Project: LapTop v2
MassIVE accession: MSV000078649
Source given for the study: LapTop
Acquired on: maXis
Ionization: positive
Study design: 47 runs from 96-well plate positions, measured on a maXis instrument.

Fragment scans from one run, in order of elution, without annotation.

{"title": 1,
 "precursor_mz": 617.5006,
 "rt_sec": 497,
 "masses": [335.185, 240.954, 615.412, 333.164, 577.338, 119.089, 409.151, 359.225, 361.242, 345.202, 614.391, 614.483, 95.084, 126.940, 307.173, 411.148, 574.451, 293.141, 363.212, 398.382, 143.094, 550.418, 123.047, 287.162, 578.331, 249.151, 299.160, 612.440, 205.048, 234.082, 309.286, 347.213, 392.238, 603.439, 197.091, 233.137],
 "heights": [9999, 9240, 8181, 7272, 6972, 6616, 5201, 4193, 3486, 3434, 3434, 3434, 3081, 3031, 2980, 2980, 2778, 2727, 2727, 2727, 2626, 2626, 2577, 2577, 2577, 2525, 2525, 2525, 2474, 2474, 2373, 2373, 2373, 2373, 2324, 2324]}

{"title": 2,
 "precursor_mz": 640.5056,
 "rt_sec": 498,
 "masses": [637.468, 385.237, 637.444, 537.388, 638.952, 638.451, 386.231, 638.469, 401.221, 211.090, 317.173, 575.420, 402.237, 347.183, 583.332, 633.167, 637.980, 361.248, 627.363, 339.160, 630.081, 637.084, 219.059, 359.216, 632.534],
 "heights": [9999, 6907, 6751, 6235, 5617, 5411, 4895, 4794, 4483, 4176, 4071, 3504, 3453, 3350, 3195, 3195, 3092, 3042, 3042, 2989, 2989, 2989, 2886, 2886, 2834]}

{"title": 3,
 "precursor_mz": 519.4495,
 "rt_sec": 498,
 "masses": [233.115, 235.132, 517.386, 234.118, 219.786, 287.962, 517.881, 73.972, 236.134, 249.115, 217.124, 417.340, 264.156, 516.877, 261.145, 379.168, 205.940, 471.192, 56.084, 171.887, 249.140, 271.189, 503.356, 138.987, 215.109, 169.828, 473.344, 107.907, 472.211, 307.246, 429.654, 496.808],
 "heights": [9999, 9545, 4226, 2614, 1064, 958, 835, 775, 760, 760, 729, 699, 684, 684, 669, 654, 638, 638, 623, 623, 623, 623, 623, 608, 593, 577, 577, 562, 562, 547, 547, 547]}

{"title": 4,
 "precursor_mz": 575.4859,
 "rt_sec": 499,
 "masses": [319.188, 573.412, 317.170, 321.186, 320.193, 572.425, 259.174, 318.175, 518.438, 168.937, 225.113, 289.148, 125.092, 293.168, 320.246, 572.814, 203.105, 411.370, 547.644, 293.114, 313.288, 323.260, 487.281, 573.728, 184.978, 505.380, 491.341, 540.062, 573.795, 376.211, 506.419, 550.706, 573.537, 105.098, 301.183, 513.961],
 "heights": [9999, 2263, 1445, 1291, 1208, 889, 723, 663, 663, 652, 652, 640, 628, 628, 628, 616, 604, 580, 580, 557, 557, 557, 557, 557, 545, 545, 521, 521, 521, 509, 509, 509, 509, 498, 498, 498]}

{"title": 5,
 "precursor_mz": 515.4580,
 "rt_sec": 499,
 "masses": [233.116, 235.130, 234.120, 115.021, 217.121, 513.392, 261.138, 206.112, 233.155, 80.007, 93.068, 268.201, 179.875, 233.821, 422.454, 123.081, 232.267, 255.257, 119.079, 159.106, 235.216, 295.116, 143.020, 387.273, 421.311, 58.984, 175.954, 321.129, 513.352, 505.592, 411.100, 130.935, 232.995, 241.302, 133.112, 196.982],
 "heights": [9999, 1665, 1279, 1036, 860, 673, 651, 640, 584, 540, 496, 485, 474, 474, 474, 463, 463, 452, 441, 441, 441, 441, 430, 419, 419, 397, 397, 386, 386, 375, 364, 353, 353, 353, 342, 342]}

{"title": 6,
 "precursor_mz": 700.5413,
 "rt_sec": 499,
 "masses": [262.257, 419.242, 417.224, 263.256, 641.467, 361.237, 253.145, 416.195, 418.230, 640.462, 697.550, 698.499, 698.536, 420.246, 697.456, 584.432, 226.954, 429.301, 158.969, 171.981, 362.925, 637.460, 267.117, 445.265, 292.161, 443.234, 630.440, 428.315, 127.151, 193.136, 338.165, 401.235, 684.919, 245.229, 218.873, 219.110],
 "heights": [9999, 8363, 7097, 6481, 3827, 3764, 3270, 2962, 2962, 2902, 2902, 2839, 2747, 2592, 2468, 2346, 2314, 2253, 2160, 2067, 2067, 2006, 1975, 1945, 1913, 1913, 1913, 1882, 1852, 1852, 1852, 1852, 1852, 1759, 1666, 1666]}

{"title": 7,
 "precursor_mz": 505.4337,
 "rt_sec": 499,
 "masses": [487.293, 196.982, 503.300, 267.160, 263.132, 503.434, 403.235, 430.841, 312.292, 503.357, 221.044, 284.175, 421.074, 213.142, 372.249, 54.918, 223.124, 477.045, 370.409, 387.287, 348.864, 458.271, 474.772, 203.094, 211.173, 270.244, 335.293, 501.700, 367.239, 406.428, 345.699, 447.362, 490.521, 235.124, 456.404, 502.422],
 "heights": [9999, 9822, 9091, 8545, 8368, 8368, 8184, 7818, 7638, 7638, 7457, 7457, 7457, 7272, 7272, 7092, 7092, 7092, 6730, 6730, 6545, 6545, 6545, 6365, 6365, 6365, 6365, 6365, 6184, 5819, 5638, 5638, 5638, 5457, 5457, 5457]}

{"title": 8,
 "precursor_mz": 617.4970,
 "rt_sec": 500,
 "masses": [333.167, 240.958, 615.421, 334.174, 331.154, 332.147, 315.154, 150.992, 243.132, 303.167, 391.309, 409.159, 579.331, 361.235, 153.094, 615.008, 123.078, 400.341, 600.652, 235.106, 577.351, 48.915, 332.967, 170.093, 118.970, 223.032, 259.177, 573.396, 347.298, 401.316, 189.169, 288.188, 349.231, 123.114, 315.837, 335.183],
 "heights": [9999, 2990, 2260, 1977, 1843, 1612, 1462, 1312, 1279, 1196, 1196, 1179, 1163, 1063, 1030, 1014, 947, 947, 930, 897, 880, 864, 864, 847, 814, 814, 814, 814, 797, 797, 781, 781, 781, 764, 764, 764]}

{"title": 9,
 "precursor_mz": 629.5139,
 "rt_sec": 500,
 "masses": [627.466, 627.548, 231.201, 347.218, 345.208, 173.154, 626.431, 313.203, 319.197, 185.133, 173.198, 369.273, 158.966, 429.282, 233.183, 373.239, 405.322, 485.339, 594.886, 609.756, 626.918, 319.147, 377.229, 163.109, 626.985, 115.112, 627.935, 373.205, 400.484, 595.391, 321.260, 446.327, 594.396, 191.173, 214.154, 317.179],
 "heights": [9999, 3771, 3531, 3143, 2872, 2544, 2454, 2395, 2395, 2095, 1886, 1886, 1796, 1796, 1736, 1736, 1706, 1676, 1676, 1676, 1676, 1646, 1646, 1616, 1616, 1556, 1556, 1527, 1527, 1527, 1496, 1496, 1496, 1467, 1467, 1467]}

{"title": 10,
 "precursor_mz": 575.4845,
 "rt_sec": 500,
 "masses": [319.188, 573.409, 320.192, 317.167, 321.195, 371.156, 192.035, 207.109, 247.257, 249.162, 540.454, 572.422, 87.918, 233.161, 371.248, 123.043, 301.227, 225.110, 129.983, 151.105, 305.170, 338.198, 351.226, 260.240, 168.943, 297.234, 372.164, 188.944, 240.959, 502.172, 505.409, 293.175, 263.136, 291.155, 300.913, 411.374],
 "heights": [9999, 4601, 4407, 3637, 2561, 2149, 1818, 1570, 1570, 1543, 1515, 1515, 1459, 1459, 1459, 1405, 1405, 1378, 1350, 1350, 1240, 1240, 1240, 1184, 1157, 1157, 1157, 1130, 1130, 1130, 1130, 1102, 1074, 1074, 1074, 1074]}

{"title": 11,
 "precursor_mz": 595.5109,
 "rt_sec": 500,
 "masses": [593.433, 317.167, 593.479, 313.191, 265.213, 149.093, 255.152, 226.958, 532.348, 505.363, 269.163, 313.215, 343.193, 259.138, 537.416, 183.121, 333.773, 565.408, 592.541, 291.139, 301.214, 423.367, 296.268, 587.797, 588.897, 144.104, 271.150, 453.334, 593.912, 241.052, 251.143, 461.384, 340.249, 538.390, 189.097, 233.143],
 "heights": [9999, 4488, 3459, 3244, 3189, 3082, 2972, 2919, 2757, 2703, 2541, 2541, 2541, 2486, 2486, 2432, 2432, 2432, 2432, 2379, 2379, 2379, 2324, 2324, 2324, 2270, 2270, 2270, 2270, 2216, 2216, 2216, 2163, 2163, 2108, 2108]}

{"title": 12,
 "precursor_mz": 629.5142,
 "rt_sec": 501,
 "masses": [627.471, 627.416, 345.201, 347.220, 346.208, 429.278, 173.154, 214.153, 293.175, 277.133, 503.358, 231.195, 431.361, 115.113, 626.436, 562.438, 317.043, 371.234, 486.346, 413.292, 625.935, 185.137, 625.978, 273.203, 400.341, 427.298, 427.360, 313.220, 432.692, 445.322, 97.101, 602.071, 606.094, 289.130, 339.801, 560.394],
 "heights": [9999, 6165, 5520, 5482, 4193, 4121, 3868, 3512, 3297, 3226, 3190, 3046, 3046, 3011, 2975, 2939, 2652, 2617, 2543, 2471, 2400, 2328, 2185, 2113, 2113, 2077, 2077, 2042, 2042, 2042, 2006, 1970, 1970, 1934, 1899, 1899]}

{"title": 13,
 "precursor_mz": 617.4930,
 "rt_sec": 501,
 "masses": [333.167, 335.178, 243.131, 615.436, 615.552, 331.152, 614.453, 159.083, 502.315, 376.172, 615.484, 108.087, 577.335, 403.319, 345.211, 395.082, 615.845, 177.093, 208.049, 307.266, 313.206, 375.266, 119.089, 222.949, 455.377, 97.066, 149.059, 462.365, 579.311, 346.202, 461.350, 585.947, 121.094, 168.951, 549.472, 611.909],
 "heights": [9999, 4534, 2748, 2375, 2161, 2000, 2000, 1814, 1680, 1654, 1601, 1574, 1521, 1493, 1467, 1467, 1467, 1441, 1361, 1361, 1333, 1333, 1307, 1307, 1281, 1254, 1254, 1254, 1254, 1227, 1227, 1227, 1200, 1200, 1200, 1200]}

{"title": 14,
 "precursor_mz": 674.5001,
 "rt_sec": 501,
 "masses": [640.443, 640.947, 641.450, 671.498, 417.225, 641.940, 537.391, 672.492, 391.251, 672.562, 417.271, 217.112, 377.245, 299.165, 538.393, 347.225, 641.049, 640.249, 640.857, 129.983, 337.101, 379.242, 411.352, 401.934, 317.168, 392.244, 401.233, 305.133, 640.580, 226.955, 319.228, 672.129, 197.980, 650.453, 337.072, 345.250],
 "heights": [9999, 6161, 3081, 2428, 1578, 1517, 1494, 1388, 1221, 1085, 781, 713, 675, 652, 607, 599, 599, 584, 569, 561, 561, 561, 546, 531, 508, 508, 508, 501, 501, 485, 455, 455, 448, 440, 432, 425]}

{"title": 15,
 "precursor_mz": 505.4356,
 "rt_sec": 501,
 "masses": [503.368, 211.068, 175.119, 135.005, 263.138, 503.443, 330.175, 446.980, 463.261, 253.762, 260.125, 265.129, 467.340, 503.322, 262.114, 435.265, 503.400, 270.239, 249.140, 432.386, 221.141, 264.311, 301.196, 468.338, 485.316, 378.188, 503.291, 425.119, 435.348, 111.045, 501.980, 430.325, 498.369],
 "heights": [9999, 6924, 6408, 6153, 5896, 5512, 5128, 5000, 5000, 4871, 4871, 4871, 4616, 4616, 4487, 4487, 4487, 4358, 4229, 4229, 3974, 3974, 3974, 3846, 3846, 3717, 3717, 3333, 3333, 3204, 2948, 2564, 2564]}

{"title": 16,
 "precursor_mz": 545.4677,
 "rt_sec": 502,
 "masses": [261.148, 262.150, 543.372, 242.224, 120.092, 91.054, 137.099, 163.106, 380.240, 167.131, 226.227, 233.049, 234.225, 461.350, 93.072, 145.097, 188.832, 119.085, 259.131, 259.967, 289.177, 399.228, 157.088, 249.155, 342.858, 207.166, 289.130, 329.254, 501.295, 497.398, 233.110, 289.188, 353.208, 135.120, 240.176, 465.343],
 "heights": [9999, 2595, 892, 730, 702, 676, 676, 662, 662, 649, 649, 622, 622, 622, 608, 608, 608, 594, 594, 594, 594, 594, 581, 581, 581, 554, 554, 554, 554, 540, 527, 527, 527, 514, 514, 514]}

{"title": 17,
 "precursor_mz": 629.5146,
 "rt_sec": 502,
 "masses": [627.470, 173.155, 345.200, 377.225, 115.110, 346.207, 562.411, 328.208, 625.916, 226.951, 233.175, 429.283, 626.431, 371.246, 375.220, 347.218, 233.025, 348.236, 616.912, 503.358, 185.141, 231.196, 626.923, 225.865, 301.165, 608.009, 277.143, 299.047, 563.441, 318.224, 333.174, 573.425, 365.129, 582.458, 609.084, 145.960],
 "heights": [9999, 7295, 4046, 3153, 2854, 2407, 2333, 2308, 2233, 2036, 2010, 2010, 1986, 1837, 1663, 1638, 1588, 1564, 1564, 1538, 1514, 1490, 1464, 1414, 1390, 1390, 1365, 1365, 1365, 1340, 1340, 1340, 1315, 1315, 1315, 1291]}

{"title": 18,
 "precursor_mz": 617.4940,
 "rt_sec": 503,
 "masses": [333.166, 614.444, 615.430, 334.174, 502.312, 333.203, 331.150, 335.177, 332.167, 599.483, 99.041, 131.094, 261.134, 409.351, 363.214, 217.112, 207.023, 480.574, 99.860, 275.183, 261.153, 401.297, 236.101, 362.244, 528.401, 209.152, 281.269, 589.317, 259.156, 615.318, 278.305, 311.222, 318.188, 335.215, 155.068, 230.180],
 "heights": [9999, 6018, 5857, 5178, 3073, 2977, 2784, 2686, 2589, 2266, 2103, 2103, 2103, 2007, 1974, 1942, 1876, 1876, 1812, 1747, 1715, 1715, 1683, 1683, 1683, 1651, 1651, 1619, 1585, 1585, 1553, 1521, 1521, 1521, 1488, 1488]}

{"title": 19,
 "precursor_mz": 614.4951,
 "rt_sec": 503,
 "masses": [333.167, 331.147, 545.412, 247.132, 359.190, 502.313, 331.186, 433.313, 503.327, 411.320, 412.320, 357.204, 361.231, 249.111, 252.118, 412.657, 612.412, 56.027, 415.283, 332.192, 217.120, 335.231, 389.247, 593.437, 305.150, 164.925, 301.131, 537.467, 547.448, 142.941, 147.124, 361.190, 557.443, 209.137, 323.249, 579.079],
 "heights": [9999, 6650, 4860, 4748, 4580, 4523, 4414, 4414, 4357, 4023, 3239, 3183, 3183, 3127, 3127, 3127, 3127, 3073, 3073, 3017, 2961, 2961, 2961, 2961, 2905, 2849, 2849, 2849, 2680, 2624, 2624, 2624, 2624, 2571, 2571, 2571]}

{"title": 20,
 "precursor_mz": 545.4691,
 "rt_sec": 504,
 "masses": [261.146, 262.148, 263.149, 163.114, 545.474, 148.135, 161.133, 145.101, 109.067, 378.262, 94.061, 461.371, 119.082, 155.066, 532.844, 107.083, 183.097, 248.927, 48.069, 192.860, 210.820, 108.137, 121.064, 421.053, 97.082, 105.104, 111.078, 113.972, 130.083, 132.965, 139.111, 170.207, 543.927, 160.124, 164.117, 222.854],
 "heights": [9999, 1528, 353, 337, 337, 270, 218, 199, 186, 173, 164, 164, 161, 161, 161, 157, 157, 157, 154, 154, 154, 151, 148, 148, 144, 144, 144, 144, 144, 144, 144, 144, 144, 141, 138, 138]}

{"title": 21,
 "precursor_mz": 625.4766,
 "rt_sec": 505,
 "masses": [623.469, 622.466, 602.408, 231.200, 622.431, 623.941, 411.394, 279.255, 181.127, 466.185, 185.134, 214.157, 575.959, 277.179, 297.217, 453.254, 345.198, 465.378, 216.926, 621.468, 115.115, 331.185, 343.177, 399.331, 362.178, 373.222, 386.783, 173.151, 609.462, 272.196, 345.274, 378.393, 190.163, 485.370, 566.411, 327.237],
 "heights": [9999, 8837, 8622, 5000, 4784, 4784, 4564, 4130, 4058, 4058, 3985, 3840, 3840, 3769, 3769, 3769, 3697, 3697, 3624, 3624, 3552, 3552, 3552, 3552, 3479, 3479, 3479, 3406, 3334, 3261, 3261, 3261, 3188, 3188, 3188, 3116]}

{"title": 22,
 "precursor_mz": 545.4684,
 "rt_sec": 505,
 "masses": [261.145, 262.150, 289.174, 543.398, 291.182, 151.074, 137.034, 531.431, 326.988, 204.177, 120.003, 182.033, 236.128, 239.991, 257.993, 494.037, 136.079, 164.925, 334.187, 429.962, 481.241, 417.315, 107.089, 294.886, 349.161, 479.450, 542.930, 51.055, 119.087, 153.057, 287.162, 293.185, 371.159, 292.185],
 "heights": [9999, 2822, 2502, 893, 871, 794, 629, 629, 595, 562, 485, 485, 485, 485, 485, 485, 474, 474, 474, 474, 463, 452, 441, 441, 441, 441, 441, 430, 419, 419, 419, 419, 408, 397]}

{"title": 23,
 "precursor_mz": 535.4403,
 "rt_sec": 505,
 "masses": [533.822, 249.162, 532.405, 282.284, 277.173, 532.363, 533.418, 145.103, 263.164, 278.189, 531.376, 234.122, 469.375, 161.091, 279.165, 223.132, 265.152, 210.105, 109.100, 280.136, 191.074, 179.221, 225.038, 256.271, 488.264, 100.073, 339.218, 475.344, 489.344, 494.072, 267.150, 377.183, 532.871, 158.958, 333.173, 533.307],
 "heights": [9999, 9374, 9219, 9065, 8910, 8594, 7660, 7499, 7345, 7345, 7345, 7190, 7190, 6874, 6410, 6249, 6249, 6095, 5782, 5782, 5624, 5470, 5470, 5470, 5470, 5312, 5312, 5312, 5312, 5312, 5157, 5157, 4845, 4687, 4687, 4687]}

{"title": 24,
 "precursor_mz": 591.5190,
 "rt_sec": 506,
 "masses": [307.186, 308.190, 589.450, 573.389, 197.879, 305.172, 307.238, 333.197, 363.230, 523.391, 154.114, 231.885, 278.129, 571.053, 182.103, 265.310, 282.026, 317.164, 457.328, 248.142, 332.208, 240.965, 320.857, 331.224, 149.129, 150.131, 334.998, 379.318, 433.495, 214.162, 263.855, 455.334, 521.412],
 "heights": [9999, 4021, 1903, 1221, 1023, 1023, 969, 969, 951, 951, 898, 879, 862, 862, 808, 790, 790, 790, 790, 772, 772, 754, 754, 754, 718, 718, 718, 718, 718, 700, 700, 700, 700]}

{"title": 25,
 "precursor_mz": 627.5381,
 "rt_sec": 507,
 "masses": [625.428, 371.240, 345.199, 317.171, 561.411, 346.213, 519.330, 375.219, 175.114, 624.451, 385.232, 471.304, 521.331, 594.401, 168.112, 107.893, 113.864, 319.194, 369.266, 504.546, 528.314, 602.402, 164.899, 125.923, 311.314, 198.114, 565.285, 125.096, 625.307, 247.098, 295.133, 487.307, 329.142, 343.248, 344.218, 357.072],
 "heights": [9999, 9079, 8569, 4669, 3283, 3181, 3129, 3078, 3026, 2976, 2924, 2924, 2924, 2924, 2872, 2821, 2821, 2821, 2769, 2719, 2719, 2719, 2667, 2617, 2617, 2564, 2564, 2514, 2514, 2462, 2412, 2412, 2360, 2307, 2307, 2307]}

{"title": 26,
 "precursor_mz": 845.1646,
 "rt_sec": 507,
 "masses": [843.591, 841.589, 842.578, 842.560, 843.085, 841.664, 814.526, 226.949, 842.423, 249.107, 842.670, 365.162, 841.349, 90.978, 732.315, 634.971, 743.974, 175.111, 531.356, 285.064, 705.555, 617.451, 413.215, 679.257, 498.891, 778.566, 782.715, 147.120, 440.942, 511.327, 841.736, 519.409, 570.484, 645.466, 816.230, 501.388],
 "heights": [9999, 3008, 2535, 2357, 2032, 1821, 1512, 1235, 1024, 991, 991, 976, 976, 943, 927, 910, 910, 894, 878, 862, 862, 845, 829, 829, 797, 797, 797, 780, 780, 780, 780, 764, 764, 764, 764, 748]}

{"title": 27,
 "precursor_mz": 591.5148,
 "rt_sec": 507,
 "masses": [307.187, 589.435, 318.177, 317.168, 308.186, 249.147, 277.182, 319.184, 305.177, 111.045, 291.173, 421.245, 157.101, 240.966, 494.842, 296.997, 277.152, 310.376, 589.914, 303.170, 353.215, 165.088, 405.302, 128.068, 321.203, 573.528, 186.884, 306.169, 588.566, 588.916, 173.078, 252.902, 313.298, 519.874, 150.934, 193.188],
 "heights": [9999, 5502, 3874, 3459, 3149, 3010, 2837, 2629, 2527, 1972, 1937, 1937, 1903, 1903, 1903, 1833, 1799, 1765, 1765, 1730, 1730, 1695, 1695, 1661, 1661, 1626, 1592, 1592, 1592, 1592, 1557, 1557, 1557, 1557, 1522, 1522]}

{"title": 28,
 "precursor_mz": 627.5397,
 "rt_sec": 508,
 "masses": [345.200, 625.441, 371.242, 197.073, 359.179, 383.205, 177.127, 411.371, 541.421, 375.201, 331.220, 163.121, 329.212, 371.305, 160.960, 375.247, 585.413, 612.519, 197.144, 581.455, 150.095, 323.202, 343.181, 517.397, 133.064, 160.083, 211.103, 328.072, 346.211, 625.362, 447.337, 579.347, 602.433, 361.213],
 "heights": [9999, 5827, 4868, 2086, 2086, 1710, 1681, 1681, 1681, 1623, 1565, 1536, 1506, 1477, 1448, 1448, 1448, 1420, 1391, 1391, 1333, 1333, 1333, 1333, 1304, 1275, 1275, 1275, 1275, 1275, 1246, 1246, 1246, 1217]}

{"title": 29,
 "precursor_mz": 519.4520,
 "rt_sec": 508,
 "masses": [235.129, 517.386, 148.867, 217.159, 265.026, 217.123, 130.010, 150.100, 236.133, 337.905, 66.965, 149.095, 203.105, 237.104, 479.363, 150.853, 317.143, 214.026, 453.358, 475.353, 169.047, 299.184, 320.879, 453.427, 431.242, 337.101, 517.306, 486.942, 233.113, 445.380, 188.953],
 "heights": [9999, 3222, 1141, 1141, 1119, 1096, 1074, 1052, 1052, 1029, 984, 917, 895, 895, 895, 850, 850, 783, 760, 760, 738, 738, 716, 716, 693, 671, 649, 626, 604, 604, 559]}

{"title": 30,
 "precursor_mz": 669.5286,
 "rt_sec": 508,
 "masses": [667.491, 226.950, 666.465, 667.938, 415.314, 666.518, 643.750, 665.527, 158.962, 417.222, 387.210, 603.429, 566.454, 631.573, 319.220, 469.930, 665.957, 361.238, 667.646, 219.115, 403.175, 389.224, 666.772, 643.433, 401.237, 102.000, 255.126, 366.147, 283.260, 398.299, 153.057, 598.729, 636.460, 362.244, 411.321, 647.772],
 "heights": [9999, 9017, 8525, 8525, 7950, 7622, 7458, 6803, 6555, 6228, 5657, 5657, 5573, 5573, 5409, 5409, 5327, 5245, 5000, 4918, 4836, 4672, 4672, 4590, 4508, 4426, 4345, 4345, 4263, 4263, 4181, 4181, 4181, 4099, 4099, 4099]}

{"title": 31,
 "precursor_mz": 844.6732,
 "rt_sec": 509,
 "masses": [841.600, 843.081, 842.575, 840.608, 365.137, 647.459, 773.535, 814.553, 841.239, 841.666, 778.581, 841.000, 205.088, 401.938, 824.197, 836.045, 265.962, 333.940, 371.076, 389.212, 519.339, 524.837, 663.035, 419.199, 177.093, 226.949, 397.386, 527.478, 587.339, 779.053, 289.073, 362.196, 814.997, 822.576, 580.411, 418.226],
 "heights": [9999, 6396, 5634, 4925, 3704, 3704, 3502, 3502, 3249, 3249, 3198, 3046, 2945, 2945, 2945, 2892, 2841, 2841, 2841, 2790, 2790, 2790, 2740, 2689, 2639, 2639, 2639, 2639, 2639, 2639, 2588, 2588, 2588, 2588, 2537, 2487]}

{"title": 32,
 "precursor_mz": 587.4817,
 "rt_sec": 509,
 "masses": [317.173, 585.470, 307.186, 584.456, 301.140, 333.208, 585.529, 580.181, 183.124, 343.237, 459.247, 134.845, 201.259, 585.712, 319.221, 313.199, 135.123, 133.059, 302.175, 318.168, 319.153, 365.147, 488.910, 237.126, 346.206, 334.205, 367.213, 385.197, 121.108, 303.165, 305.168, 315.163, 320.865, 352.244, 262.252, 277.175],
 "heights": [9999, 9921, 4497, 1626, 1606, 1466, 1285, 1185, 1084, 1084, 1064, 1024, 1024, 1024, 1004, 964, 944, 923, 923, 923, 923, 903, 903, 884, 884, 864, 864, 864, 843, 843, 843, 843, 843, 843, 823, 823]}

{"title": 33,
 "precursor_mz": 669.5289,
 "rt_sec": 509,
 "masses": [667.481, 417.228, 666.478, 226.949, 265.963, 667.780, 312.303, 667.957, 389.225, 283.269, 647.442, 347.216, 361.238, 588.409, 667.125, 469.320, 651.696, 391.245, 640.427, 415.310, 333.953, 160.834, 311.295, 232.906, 264.922, 365.133, 377.183, 154.097, 411.250, 640.465, 638.931, 647.829, 648.775, 161.054, 205.116, 322.909],
 "heights": [9999, 7206, 4489, 4114, 3434, 3359, 3321, 3208, 3170, 3019, 2868, 2830, 2830, 2830, 2830, 2792, 2679, 2566, 2566, 2377, 2339, 2302, 2264, 2226, 2226, 2226, 2188, 2113, 2113, 2113, 2075, 2075, 2075, 2037, 2037, 2037]}

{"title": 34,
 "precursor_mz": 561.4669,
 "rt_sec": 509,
 "masses": [559.414, 276.123, 559.493, 275.128, 559.379, 265.136, 269.153, 280.153, 249.099, 275.179, 137.097, 250.111, 395.656, 303.191, 366.230, 558.864, 455.351, 147.074, 405.302, 64.095, 172.976, 557.431, 489.279, 139.076, 290.752, 543.412, 255.155, 540.879, 552.484, 558.417],
 "heights": [9999, 9498, 6567, 6465, 5960, 4953, 4953, 4851, 4647, 4647, 4346, 4346, 4346, 4244, 4244, 4244, 4144, 4042, 4042, 3940, 3940, 3940, 3840, 3638, 3638, 3638, 3536, 3536, 3536, 3536]}

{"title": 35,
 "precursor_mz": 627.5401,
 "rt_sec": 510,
 "masses": [371.241, 346.210, 625.448, 345.203, 321.321, 340.353, 343.198, 625.441, 347.221, 625.926, 255.063, 261.155, 247.013, 372.236, 156.143, 262.152, 490.803, 569.430, 363.177, 139.111, 187.033, 273.888, 346.013, 348.232, 87.929, 171.116, 226.947, 229.159, 291.305, 315.152, 358.218, 167.105, 319.196, 344.179, 604.665],
 "heights": [9999, 5420, 5280, 4623, 4439, 3692, 3411, 3223, 2990, 2616, 2570, 2570, 2382, 2336, 2243, 2149, 2149, 2149, 2055, 2009, 2009, 2009, 2009, 2009, 1963, 1963, 1963, 1963, 1963, 1963, 1963, 1915, 1915, 1915, 1915]}

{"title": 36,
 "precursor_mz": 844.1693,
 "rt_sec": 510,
 "masses": [841.583, 842.575, 226.948, 265.963, 840.654, 840.570, 430.917, 839.654, 808.029, 519.366, 798.785, 673.470, 824.191, 469.918, 710.513, 842.471, 246.132, 333.199, 403.252, 120.046, 379.217, 489.322, 464.302, 641.824, 804.590, 842.087, 263.126, 674.353, 798.577, 236.101, 438.049, 476.893, 515.065, 517.369, 838.859, 416.256],
 "heights": [9999, 7288, 6358, 4711, 4356, 3911, 2978, 2890, 2800, 2711, 2667, 2533, 2533, 2445, 2445, 2355, 2311, 2311, 2311, 2222, 2222, 2178, 2134, 2134, 2134, 2134, 2089, 2089, 2089, 2045, 2045, 2045, 2045, 2045, 2045, 2001]}

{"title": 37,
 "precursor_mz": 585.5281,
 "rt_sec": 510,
 "masses": [303.159, 317.173, 583.447, 583.538, 329.206, 291.159, 281.226, 177.133, 550.374, 299.160, 301.143, 330.217, 158.963, 318.199, 214.119, 313.256, 50.030, 314.208, 404.302, 458.927, 134.940, 292.814, 229.857, 239.914, 412.364, 413.251, 582.391, 184.985, 243.944, 302.146, 369.350, 520.407, 282.284, 327.182, 519.404, 582.428],
 "heights": [9999, 7854, 6171, 6171, 4092, 3571, 3508, 3442, 3376, 3310, 3181, 3181, 3115, 3115, 3052, 3052, 2987, 2987, 2987, 2921, 2858, 2792, 2727, 2727, 2727, 2727, 2727, 2662, 2662, 2662, 2662, 2597, 2533, 2533, 2533, 2533]}

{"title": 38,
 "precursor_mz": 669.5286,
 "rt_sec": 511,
 "masses": [667.452, 667.510, 647.448, 265.957, 226.951, 667.546, 417.217, 401.239, 666.479, 391.245, 289.131, 666.786, 605.416, 385.196, 667.035, 197.981, 155.071, 158.967, 662.208, 666.208, 659.206, 479.847, 667.131, 263.148, 550.034, 667.797, 636.952, 581.364],
 "heights": [9999, 9318, 8818, 8575, 7516, 6275, 6150, 5465, 5155, 5033, 4969, 4969, 4409, 4348, 4288, 4163, 4038, 4038, 4038, 3977, 3788, 3728, 3664, 3603, 3542, 3542, 3478, 3417]}

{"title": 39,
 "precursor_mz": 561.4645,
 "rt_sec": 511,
 "masses": [559.385, 282.134, 275.121, 133.103, 322.241, 559.492, 420.821, 351.744, 303.153, 281.302, 229.050, 431.304, 465.288, 268.274, 269.261, 261.139, 362.212, 559.558, 169.114, 289.141, 337.909, 282.277, 415.721, 125.094, 259.112, 305.175, 486.456, 559.598, 215.859, 262.140, 387.217, 493.229, 255.158, 263.190, 277.152, 559.118],
 "heights": [9999, 5976, 5874, 5567, 5462, 5256, 5155, 4946, 4844, 4740, 4638, 4638, 4638, 4534, 4534, 4432, 4328, 4328, 4226, 4122, 4122, 4020, 4020, 3916, 3916, 3815, 3815, 3815, 3710, 3710, 3710, 3710, 3609, 3609, 3609, 3609]}

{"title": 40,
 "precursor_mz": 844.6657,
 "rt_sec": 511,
 "masses": [841.588, 842.587, 226.956, 843.082, 705.465, 721.635, 599.425, 559.170, 505.368, 570.379, 549.427, 842.161, 227.957, 159.963, 645.533, 787.501, 810.875, 801.796, 841.332, 618.410, 802.624, 261.115, 296.011, 350.217, 362.946, 588.371, 588.410, 620.181, 777.688, 784.591, 808.010, 441.343, 648.482, 743.388, 758.324, 840.433],
 "heights": [9999, 9114, 6690, 6613, 6395, 4852, 4705, 4631, 4484, 4410, 4336, 4118, 4044, 3970, 3896, 3896, 3896, 3823, 3823, 3749, 3675, 3602, 3602, 3602, 3528, 3528, 3528, 3528, 3528, 3528, 3528, 3454, 3454, 3454, 3454, 3454]}
